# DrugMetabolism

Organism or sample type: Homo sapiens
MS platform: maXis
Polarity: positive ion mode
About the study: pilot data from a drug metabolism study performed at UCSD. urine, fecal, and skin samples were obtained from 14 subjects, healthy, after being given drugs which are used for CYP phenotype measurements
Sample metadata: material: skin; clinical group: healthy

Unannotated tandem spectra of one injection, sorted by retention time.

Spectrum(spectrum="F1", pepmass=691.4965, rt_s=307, Mz=np.array([126.913,149.089,218.208,221.189,261.104,277.247,366.138,374.296,422.198,451.267,452.270,467.335,511.783,617.737,619.348,625.448,630.556,630.886,677.458,687.912,688.425,688.463,688.933,689.043,689.386,689.476,689.926,691.494]), rel_int=np.array([0.01,0.01,0.01,0.01,0.01,0.01,0.01,0.01,0.01,0.04,0.01,0.01,0.01,0.01,0.01,0.01,0.01,0.01,0.01,0.01,0.02,0.04,0.01,0.01,0.01,0.05,0.02,1.00]))

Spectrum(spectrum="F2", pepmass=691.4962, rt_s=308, Mz=np.array([153.091,265.162,279.235,415.230,416.240,451.253,451.277,481.251,510.413,527.250,673.498,675.443,687.049,688.441,689.436,689.469,689.878,689.918,691.497]), rel_int=np.array([0.01,0.01,0.01,0.01,0.01,0.01,0.01,0.01,0.01,0.01,0.01,0.01,0.01,0.02,0.03,0.03,0.01,0.01,1.00]))

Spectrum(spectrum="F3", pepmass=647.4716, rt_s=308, Mz=np.array([133.079,188.102,245.185,278.255,306.188,337.102,417.270,439.370,492.277,644.439,644.532,645.437,647.469]), rel_int=np.array([0.01,0.01,0.01,0.01,0.01,0.01,0.01,0.01,0.01,0.02,0.01,0.02,1.00]))

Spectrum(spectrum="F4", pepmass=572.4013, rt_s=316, Mz=np.array([81.023,89.052,99.075,117.086,157.098,175.130,177.116,186.121,201.123,215.140,233.171,244.162,291.178,291.217,315.305,329.215,331.233,377.339,389.251,403.237,487.325,505.331,506.343,546.376,551.407,552.409,569.401,570.405]), rel_int=np.array([0.13,0.05,0.10,0.18,0.09,0.29,0.06,0.33,0.04,0.10,0.10,0.07,0.05,0.05,0.04,0.05,0.06,0.04,0.06,0.05,0.10,0.07,0.05,0.04,0.05,0.05,1.00,0.51]))

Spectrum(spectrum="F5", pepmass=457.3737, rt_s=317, Mz=np.array([149.125,161.130,175.146,187.075,187.148,191.180,193.158,199.022,203.137,205.191,213.157,217.034,245.230,255.088,273.097,329.161,369.318,403.342,419.326,421.347,422.350,423.352,437.343,438.345,439.356,440.358,441.345,455.353]), rel_int=np.array([0.02,0.02,0.03,0.02,0.03,0.03,0.04,0.29,0.02,0.03,0.03,0.17,0.02,0.03,0.09,0.05,0.02,0.05,0.03,0.66,0.28,0.03,0.10,0.05,0.75,0.11,0.04,1.00]))

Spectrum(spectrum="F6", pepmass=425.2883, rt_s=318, Mz=np.array([81.065,83.080,95.083,145.014,152.058,161.094,165.128,180.987,191.087,198.998,221.224,230.193,237.054,277.201,283.184,289.216,299.175,311.121,327.274,367.196,387.243,405.329,406.326,407.329,409.298,409.338,423.351,425.288]), rel_int=np.array([0.01,0.01,0.01,0.01,0.01,0.01,0.01,0.03,0.01,0.03,0.01,0.01,0.01,0.01,0.01,0.01,0.01,0.01,0.01,0.01,0.01,0.01,0.01,0.01,0.01,0.01,0.01,1.00]))

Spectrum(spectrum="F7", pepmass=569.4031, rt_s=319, Mz=np.array([95.080,115.070,117.085,133.086,175.092,183.149,185.116,211.117,231.148,244.166,260.089,283.099,302.207,309.050,310.307,338.256,357.233,387.189,393.356,425.226,435.290,447.289,504.333,505.341,563.372,566.381,567.384,569.401]), rel_int=np.array([0.01,0.03,0.02,0.01,0.02,0.02,0.03,0.01,0.01,0.02,0.01,0.02,0.02,0.02,0.01,0.01,0.01,0.01,0.01,0.02,0.02,0.02,0.02,0.02,0.02,0.04,0.08,1.00]))

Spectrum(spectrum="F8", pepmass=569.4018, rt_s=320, Mz=np.array([81.025,115.071,117.086,156.094,173.118,185.112,211.145,214.138,231.164,231.205,269.135,284.288,311.319,321.245,375.319,387.240,411.361,421.356,503.320,509.408,553.428,566.345,566.574,566.618,567.216,567.320,567.382,569.402]), rel_int=np.array([0.02,0.04,0.02,0.02,0.02,0.06,0.02,0.02,0.04,0.02,0.02,0.02,0.02,0.03,0.02,0.02,0.02,0.03,0.03,0.02,0.02,0.02,0.02,0.03,0.02,0.05,0.12,1.00]))

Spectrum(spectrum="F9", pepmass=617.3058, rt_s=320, Mz=np.array([89.055,189.161,203.015,245.931,246.915,267.941,269.936,315.099,331.089,337.256,393.972,413.984,415.971,469.298,471.279,475.996,477.988,540.009,558.010,561.247,602.023,613.434,614.434,615.309,615.364,615.428,615.493,617.306]), rel_int=np.array([0.02,0.02,0.03,0.03,0.04,0.03,0.03,0.05,0.03,0.03,0.06,0.03,0.04,0.03,0.03,0.08,0.05,0.19,0.07,0.03,0.03,0.07,0.13,0.03,0.07,0.34,0.05,1.00]))

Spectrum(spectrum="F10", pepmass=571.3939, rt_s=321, Mz=np.array([81.025,115.071,143.032,156.104,173.120,175.133,185.113,187.124,197.129,209.122,214.138,233.177,243.119,243.152,246.107,272.177,311.187,393.350,394.368,441.222,466.390,553.431,555.405,555.447,568.380,568.415,568.877,569.404]), rel_int=np.array([0.05,0.26,0.07,0.04,0.07,0.05,0.11,0.05,0.04,0.04,0.08,0.06,0.04,0.06,0.05,0.08,0.05,0.06,0.04,0.04,0.04,0.05,0.04,0.04,0.10,0.09,0.05,1.00]))

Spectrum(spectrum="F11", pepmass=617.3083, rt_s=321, Mz=np.array([245.930,246.925,259.039,269.139,269.935,275.019,311.229,315.094,331.956,336.948,351.955,375.288,389.174,393.972,395.965,415.974,427.358,475.996,477.991,540.008,543.234,558.009,561.250,613.423,614.427,614.485,615.425,617.306]), rel_int=np.array([0.05,0.04,0.03,0.08,0.05,0.03,0.04,0.10,0.04,0.04,0.05,0.03,0.05,0.05,0.03,0.05,0.04,0.05,0.07,0.15,0.03,0.05,0.06,0.03,0.15,0.04,0.11,1.00]))

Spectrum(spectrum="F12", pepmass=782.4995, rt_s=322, Mz=np.array([89.054,127.114,177.156,183.144,207.115,213.165,221.137,232.129,291.194,323.200,333.173,365.132,451.366,469.285,539.389,623.443,630.888,640.289,667.386,765.621,778.585,779.300,779.475,779.555,780.025,780.412,780.530,782.499]), rel_int=np.array([0.08,0.04,0.04,0.06,0.07,0.04,0.08,0.06,0.05,0.04,0.04,0.05,0.04,0.04,0.05,0.04,0.04,0.04,0.05,0.06,0.05,0.04,0.10,0.31,0.19,0.07,0.16,1.00]))

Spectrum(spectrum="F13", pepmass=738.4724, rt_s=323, Mz=np.array([117.086,133.079,144.073,166.088,172.098,177.109,188.105,221.136,232.131,255.238,257.158,283.257,441.286,445.326,479.320,535.396,556.479,728.474,735.416,735.520,735.993,736.107,736.290,736.397,736.480,736.520,736.893,738.473]), rel_int=np.array([0.02,0.02,0.02,0.04,0.02,0.03,0.02,0.02,0.02,0.02,0.02,0.03,0.02,0.02,0.02,0.03,0.02,0.03,0.03,0.09,0.08,0.02,0.02,0.05,0.09,0.07,0.04,1.00]))

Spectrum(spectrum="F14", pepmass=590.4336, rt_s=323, Mz=np.array([108.082,115.071,117.086,137.103,146.109,149.131,166.126,167.133,173.115,175.131,176.134,204.156,209.058,233.172,251.049,262.193,381.188,411.356,429.372,430.389,455.269,553.367,587.385,587.414,587.463,587.527,588.410,590.427]), rel_int=np.array([0.09,0.13,0.78,0.32,0.25,0.09,0.30,0.08,0.10,1.00,0.08,0.10,0.13,0.50,0.14,0.09,0.15,0.09,0.19,0.08,0.11,0.08,0.17,0.23,0.08,0.08,0.16,0.18]))

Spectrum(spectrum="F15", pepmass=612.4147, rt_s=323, Mz=np.array([83.042,117.089,186.117,187.148,234.231,244.158,265.106,283.263,297.240,311.164,381.304,393.352,398.349,411.363,412.369,417.233,418.358,429.366,433.296,531.763,604.633,609.338,609.458,610.333,610.410,610.479,610.890,612.414]), rel_int=np.array([0.02,0.02,0.03,0.02,0.02,0.02,0.02,0.02,0.02,0.02,0.02,0.05,0.03,0.03,0.03,0.02,0.02,0.02,0.02,0.02,0.02,0.10,0.05,0.04,0.04,0.04,0.03,1.00]))

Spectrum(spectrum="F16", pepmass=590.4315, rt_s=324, Mz=np.array([87.040,99.077,101.092,108.082,115.072,117.086,137.104,157.119,166.126,173.112,175.129,176.134,195.143,204.155,205.156,233.171,251.055,251.188,291.226,326.131,349.256,377.247,393.354,411.360,429.374,587.349,587.410,587.468]), rel_int=np.array([0.14,0.18,0.09,0.16,0.19,1.00,0.32,0.16,0.31,0.06,0.79,0.06,0.06,0.24,0.07,0.59,0.06,0.07,0.07,0.07,0.12,0.06,0.09,0.12,0.14,0.19,0.30,0.06]))

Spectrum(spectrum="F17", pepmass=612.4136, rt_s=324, Mz=np.array([119.082,133.086,183.142,186.125,279.231,283.260,284.266,285.212,295.224,307.253,317.164,412.360,435.343,440.386,447.296,537.299,553.419,591.360,608.910,609.343,609.401,609.436,609.903,609.952,610.063,610.434,610.901,612.414]), rel_int=np.array([0.02,0.02,0.02,0.02,0.03,0.09,0.03,0.02,0.02,0.01,0.03,0.03,0.02,0.02,0.03,0.03,0.02,0.02,0.03,0.04,0.06,0.07,0.02,0.02,0.02,0.02,0.02,1.00]))

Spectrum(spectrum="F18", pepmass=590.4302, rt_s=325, Mz=np.array([87.038,99.074,101.090,108.082,115.068,117.086,118.090,137.103,157.117,158.124,166.126,175.130,176.132,195.145,204.153,215.159,233.174,234.172,277.213,291.214,292.219,367.268,541.387,587.327,587.414,587.841,588.341,588.416]), rel_int=np.array([0.04,0.03,0.02,0.17,0.04,0.27,0.02,0.08,0.02,0.02,0.12,0.28,0.02,0.03,0.04,0.03,0.16,0.02,0.03,0.09,0.02,0.04,0.02,0.03,1.00,0.02,0.03,0.56]))

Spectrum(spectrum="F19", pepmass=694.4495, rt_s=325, Mz=np.array([99.113,144.074,149.055,166.085,177.112,254.153,337.106,366.269,529.382,541.951,683.951,684.448,691.497,691.967,692.377,692.499,692.878,694.448]), rel_int=np.array([0.01,0.02,0.01,0.02,0.01,0.02,0.02,0.02,0.02,0.01,0.02,0.02,0.63,0.06,0.05,0.30,0.01,1.00]))

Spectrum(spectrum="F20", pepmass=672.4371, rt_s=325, Mz=np.array([89.054,117.088,133.082,149.056,175.093,177.107,188.097,221.137,222.139,283.259,297.243,377.214,610.455,613.433,633.602,652.615,653.470,661.440,661.945,669.435,669.479,669.522,669.953,670.364,670.467,670.525,670.857,672.434]), rel_int=np.array([0.05,0.03,0.04,0.02,0.01,0.02,0.02,0.04,0.02,0.02,0.01,0.01,0.02,0.01,0.02,0.01,0.01,0.02,0.03,0.02,0.02,0.05,0.06,0.09,0.07,0.02,0.03,1.00]))

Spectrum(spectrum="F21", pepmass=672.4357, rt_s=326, Mz=np.array([85.092,89.052,111.112,133.078,144.074,166.083,175.096,177.110,188.103,221.137,254.143,283.260,313.306,421.341,589.430,590.431,639.429,639.936,651.610,669.404,669.512,669.930,670.365,670.456,670.517,670.861,670.931,672.433]), rel_int=np.array([0.02,0.03,0.02,0.02,0.03,0.02,0.02,0.05,0.02,0.03,0.02,0.03,0.03,0.02,0.02,0.03,0.02,0.02,0.02,0.05,0.05,0.03,0.05,0.05,0.03,0.03,0.03,1.00]))

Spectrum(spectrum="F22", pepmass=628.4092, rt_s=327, Mz=np.array([80.049,85.095,87.040,89.053,117.085,133.082,166.086,175.130,177.111,178.112,188.101,221.138,331.175,375.194,415.248,461.299,545.400,546.399,547.419,617.925,625.028,625.371,625.435,625.498,625.929,626.434,626.494,628.409]), rel_int=np.array([0.02,0.01,0.01,0.03,0.02,0.08,0.03,0.01,0.03,0.01,0.02,0.01,0.01,0.01,0.01,0.01,0.07,0.04,0.02,0.03,0.01,0.01,0.04,0.01,0.06,0.06,0.02,1.00]))

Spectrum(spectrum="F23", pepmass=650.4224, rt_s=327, Mz=np.array([87.038,89.051,117.087,133.086,157.099,177.113,188.104,233.175,234.831,337.106,338.109,349.179,633.447,647.341,647.470,647.938,648.345,648.472,648.562,650.422]), rel_int=np.array([0.02,0.02,0.03,0.02,0.02,0.04,0.02,0.02,0.02,0.08,0.03,0.03,0.02,0.86,0.78,0.06,0.30,0.35,0.02,1.00]))

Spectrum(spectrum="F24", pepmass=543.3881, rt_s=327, Mz=np.array([80.944,103.036,110.069,117.087,153.126,189.162,201.160,207.100,215.131,226.111,244.185,253.225,264.187,279.068,284.309,293.140,363.209,374.100,396.216,403.265,411.325,429.310,468.320,485.328,540.388,541.353,541.406,543.387]), rel_int=np.array([0.02,0.01,0.02,0.01,0.01,0.02,0.01,0.01,0.01,0.01,0.01,0.01,0.02,0.01,0.02,0.02,0.01,0.02,0.01,0.01,0.03,0.01,0.01,0.01,0.05,0.05,0.14,1.00]))

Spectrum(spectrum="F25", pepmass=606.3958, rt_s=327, Mz=np.array([89.052,133.084,177.110,185.117,221.137,595.405,603.313,603.445,603.915,604.325,604.448,606.397]), rel_int=np.array([0.03,0.03,0.03,0.03,0.02,0.02,0.23,0.91,0.09,0.07,0.34,1.00]))

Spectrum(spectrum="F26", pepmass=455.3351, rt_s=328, Mz=np.array([81.079,96.084,99.112,109.096,149.092,150.098,155.104,159.110,161.134,168.142,187.142,189.127,191.175,193.121,201.162,217.179,233.193,247.163,259.245,337.129,367.267,409.355,426.004,437.343,438.345,439.361,453.332,455.337]), rel_int=np.array([0.01,0.01,0.01,0.01,0.01,0.01,0.01,0.02,0.02,0.01,0.01,0.01,0.01,0.01,0.01,0.01,0.01,0.01,0.01,0.01,0.01,0.01,0.01,0.11,0.02,0.02,0.11,1.00]))

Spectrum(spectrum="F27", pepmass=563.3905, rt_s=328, Mz=np.array([89.054,101.054,124.045,155.101,165.086,181.080,199.125,207.100,207.134,208.102,208.136,249.148,251.126,252.132,265.138,266.151,267.155,268.156,298.139,313.275,337.230,395.236,505.275,559.408,560.422,561.384,561.423,563.393]), rel_int=np.array([0.06,0.05,0.06,0.03,0.10,0.03,0.06,0.12,0.76,0.05,0.10,0.07,0.10,0.03,0.05,0.12,0.31,0.04,0.36,0.03,0.13,0.07,0.05,0.03,1.00,0.14,0.30,0.44]))

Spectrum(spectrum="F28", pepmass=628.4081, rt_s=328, Mz=np.array([87.038,89.054,117.085,133.082,159.114,167.107,215.151,221.127,232.127,355.282,378.214,403.238,447.294,545.401,546.409,547.392,595.394,595.901,617.923,624.895,625.035,625.422,625.488,625.941,626.365,626.403,626.899,628.409]), rel_int=np.array([0.03,0.04,0.05,0.08,0.03,0.03,0.04,0.04,0.04,0.03,0.03,0.04,0.03,0.36,0.22,0.05,0.04,0.03,0.03,0.03,0.04,0.07,0.04,0.07,0.04,0.08,0.04,1.00]))

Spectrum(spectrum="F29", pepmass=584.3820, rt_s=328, Mz=np.array([87.038,89.054,133.082,134.086,152.078,177.110,188.105,219.169,221.134,243.151,258.166,309.184,311.258,453.351,501.375,502.383,503.382,551.375,573.892,574.393,581.363,581.421,581.453,581.842,581.903,582.357,582.409,584.382]), rel_int=np.array([0.01,0.03,0.05,0.02,0.01,0.03,0.01,0.01,0.03,0.01,0.01,0.02,0.02,0.02,0.07,0.03,0.01,0.01,0.04,0.01,0.02,0.01,0.02,0.01,0.03,0.02,0.03,1.00]))

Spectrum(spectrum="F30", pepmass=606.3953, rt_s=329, Mz=np.array([121.095,133.083,144.072,177.110,199.104,261.104,285.160,305.144,309.279,321.243,343.212,344.246,365.311,402.363,421.345,483.274,507.260,512.971,573.887,591.452,595.393,603.315,603.443,603.930,604.315,604.444,604.895,606.396]), rel_int=np.array([0.02,0.02,0.02,0.04,0.02,0.02,0.02,0.02,0.26,0.02,0.02,0.02,0.02,0.02,0.02,0.03,0.04,0.03,0.04,0.04,0.03,0.37,0.46,0.03,0.13,0.26,0.05,1.00]))
